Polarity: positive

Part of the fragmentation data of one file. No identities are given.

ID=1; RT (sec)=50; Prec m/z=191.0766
peak        Product m/z Abundance
===================================
1           191.0769    10000
2           122.9248    2238
3           64.9359     377
4           62.9821     329
5           149.9530    266
6           42.0347     199

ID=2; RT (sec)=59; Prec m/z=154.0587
peak        Product m/z Abundance
===================================
1           40.9609     10000
2           136.0483    9453
3           95.0106     2220
4           114.0675    2124
5           58.0640     1339
6           40.9995     1260
7           67.0154     1103
8           123.0686    992
9           110.0343    799
10          89.0556     716
11          112.0370    684
12          113.0561    681
13          154.0573    543
14          80.0483     507

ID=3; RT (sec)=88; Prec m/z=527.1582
peak        Product m/z Abundance
===================================
1           527.1575    10000
2           365.1068    4641
3           185.0425    928
4           203.0523    851
5           225.1277    751
6           262.1279    592
7           391.1252    587
8           84.0800     495
9           491.2169    373
10          293.1092    355
11          482.2475    350
12          250.1280    309
13          85.1007     253
14          273.1459    236
15          356.1284    236
16          128.0716    214
17          292.1630    209
18          163.0612    199
19          128.0738    186

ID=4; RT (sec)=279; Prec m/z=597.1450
peak        Product m/z Abundance
===================================
1           207.0629    10000
2           45.0328     9326
3           145.1028    7603
4           325.1727    5259
5           180.0791    5015
6           591.9499    4739
7           175.0438    4736
8           411.2836    4568
9           207.1045    4458
10          371.1542    4377
11          219.1355    4373
12          70.0651     4312
13          561.2679    4087
14          580.2612    3999
15          207.0657    3960
16          99.0798     3682
17          579.1700    3633
18          533.2668    3486
19          338.0811    2959
20          433.1112    2844
21          345.1768    2812
22          306.0999    2681

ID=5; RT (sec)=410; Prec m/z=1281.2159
peak        Product m/z Abundance
===================================
1           994.5241    10000
2           879.5284    1410
3           977.4922    775
4           781.5565    643
5           896.5568    553
6           373.2736    448
7           506.2860    412
8           914.5615    406

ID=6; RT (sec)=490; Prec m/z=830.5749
peak        Product m/z Abundance
===================================
1           424.3065    10000
2           371.2578    1547
3           353.2436    1442
4           830.5764    1099
5           391.2845    577
6           760.0073    452
7           536.2238    435

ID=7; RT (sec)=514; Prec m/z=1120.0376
peak        Product m/z Abundance
===================================
1           353.1813    10000
2           539.2579    8882
3           511.2721    5903
4           919.3992    3789
5           976.4340    3374
6           652.3351    3225
7           86.0962     3020
8           370.1885    2440
9           454.2571    2426
10          961.4658    2423
11          947.9229    2347
12          647.4501    2229
13          493.2514    1989
14          927.4309    1962
15          961.9233    1838
16          454.2393    1829
17          890.8691    1829
18          310.1177    1825
19          966.9124    1825
20          311.1874    1530
21          862.8361    1355
22          910.3723    1292

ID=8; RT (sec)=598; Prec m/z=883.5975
peak        Product m/z Abundance
===================================
1           453.2931    10000
2           883.5974    2430
3           60.0522     2262
4           453.3034    1387
5           865.4378    1171
6           293.9633    1006
7           285.2447    924
8           299.0552    848
9           259.1342    718
10          834.5453    698
11          432.3200    607
12          187.0617    586
13          454.9641    525
14          306.2747    515
15          453.7352    496
16          771.4216    404

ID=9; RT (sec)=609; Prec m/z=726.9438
peak        Product m/z Abundance
===================================
1           678.4516    10000
2           177.1131    1182
3           669.9484    1050
4           71.0841     1047
5           45.0335     988
6           133.0877    918
7           670.4401    564
8           165.0938    556
9           149.0956    539
10          175.0982    517
